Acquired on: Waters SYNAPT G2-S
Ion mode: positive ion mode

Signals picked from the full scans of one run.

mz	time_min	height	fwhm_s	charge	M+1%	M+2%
231.135	4.20	8.0e2	7	-	-	-
199.108	4.20	7.8e2	8	-	-	-
144.065	4.20	7.6e2	18	-	-	-
107.049	4.20	7.3e2	16	-	-	-
213.123	4.20	7.1e2	10	-	-	-
175.148	4.20	7.0e2	7	-	-	-
287.054	4.20	7.0e2	7	-	-	-
195.138	4.20	6.9e2	8	-	-	-
265.120	4.20	6.6e2	4	-	-	-
222.098	4.20	6.6e2	9	-	-	-
130.050	4.20	6.1e2	10	-	-	-
190.086	4.20	6.0e2	7	-	-	-
135.117	4.20	5.4e2	7	-	-	-
153.065	4.20	5.3e2	9	-	-	-
105.070	4.20	5.2e2	9	-	-	-
158.060	4.20	5.0e2	9	-	-	-
175.087	4.20	4.7e2	7	-	-	-
171.076	4.22	2.6e3	8	-	-	-
206.102	4.22	1.9e3	9	1	22	12
447.091	4.22	1.9e3	16	1	21	-
350.123	4.22	1.6e3	6	-	-	-
129.055	4.22	1.5e3	7	-	-	-
307.032	4.22	1.4e3	8	-	-	-
125.071	4.22	1.3e3	8	-	-	-
196.082	4.22	1.2e3	12	-	-	-
217.118	4.22	1.2e3	5	-	-	-
127.039	4.22	1.2e3	8	-	-	-
181.133	4.22	1.2e3	14	-	-	-
138.022	4.22	1.1e3	7	-	-	-
189.124	4.22	1.0e3	9	-	-	-
228.098	4.22	9.8e2	8	-	-	-
242.186	4.22	9.7e2	5	-	-	-
203.082	4.22	9.3e2	8	-	-	-
175.108	4.22	9.2e2	6	-	-	-
183.043	4.22	8.9e2	7	-	-	-
243.134	4.22	8.7e2	8	-	-	-
289.139	4.22	7.8e2	8	-	-	-
174.092	4.22	6.3e2	5	-	-	-
259.165	4.22	5.8e2	6	-	-	-
180.087	4.22	5.4e2	14	-	-	-
110.060	4.22	5.4e2	10	-	-	-
116.034	4.22	5.3e2	8	-	-	-
179.081	4.22	5.3e2	8	-	-	-
224.112	4.22	5.2e2	11	-	-	-
197.092	4.22	5.2e2	7	-	-	-
366.118	4.22	5.2e2	7	-	-	-
181.062	4.22	5.1e2	7	-	-	-
501.189	4.22	4.8e2	7	-	-	-
170.045	4.22	4.8e2	7	-	-	-
195.075	4.22	4.7e2	8	-	-	-
558.086	4.22	4.7e2	4	-	-	-
171.114	4.22	4.7e2	8	-	-	-
192.032	4.24	1.2e3	8	-	-	-
156.032	4.24	1.0e3	9	-	-	-
210.042	4.24	9.7e2	8	-	-	-
310.128	4.24	9.7e2	8	-	-	-
152.034	4.24	9.7e2	8	-	-	-
154.049	4.24	9.5e2	8	-	-	-
153.138	4.24	9.0e2	9	-	-	-
281.047	4.24	7.8e2	5	-	-	-
157.097	4.24	7.0e2	8	-	-	-
531.076	4.24	6.9e2	6	-	-	-
301.070	4.24	6.7e2	8	-	-	-
181.086	4.24	6.2e2	11	-	-	-
511.052	4.24	5.8e2	9	-	-	-
235.132	4.24	5.4e2	11	-	-	-
406.059	4.24	5.1e2	5	-	-	-
477.102	4.24	4.7e2	13	-	-	-
188.091	4.26	9.0e2	11	-	-	-
315.063	4.26	7.4e2	9	-	-	-
317.097	4.26	6.5e2	9	-	-	-
275.072	4.26	5.8e2	10	-	-	-
181.097	4.26	5.7e2	8	-	-	-
656.089	4.26	5.6e2	4	-	-	-
241.114	4.26	4.8e2	10	-	-	-
240.159	4.27	1.5e3	7	-	-	-
558.126	4.27	1.2e3	7	1	39	-
610.183	4.27	6.6e2	28	-	-	-
525.101	4.27	6.0e2	6	-	-	-
775.135	4.27	4.6e2	6	-	-	-
689.086	4.29	2.2e3	6	1	69	-
815.100	4.29	1.5e3	6	2	100	-
433.111	4.29	1.2e3	6	1	20	-
626.578	4.29	9.4e2	6	1	43	-
163.039	4.29	8.8e2	11	-	-	-
398.032	4.29	8.0e2	8	-	-	-
762.085	4.29	7.5e2	5	-	-	-
822.115	4.29	4.6e2	6	-	-	-
187.074	4.31	1.7e3	8	-	-	-
209.128	4.31	1.4e3	10	-	-	-
165.103	4.31	1.3e3	5	-	-	-
494.164	4.31	9.2e2	7	-	-	-
844.126	4.31	8.5e2	6	2	51	-
312.089	4.31	7.3e2	7	-	-	-
228.052	4.31	5.6e2	22	-	-	-
183.113	4.34	2.4e3	4	-	-	-
437.102	4.34	1.7e3	7	-	-	-
562.116	4.34	1.4e3	7	-	-	-
812.147	4.34	7.0e2	5	1	29	-
574.121	4.34	5.5e2	7	-	-	-
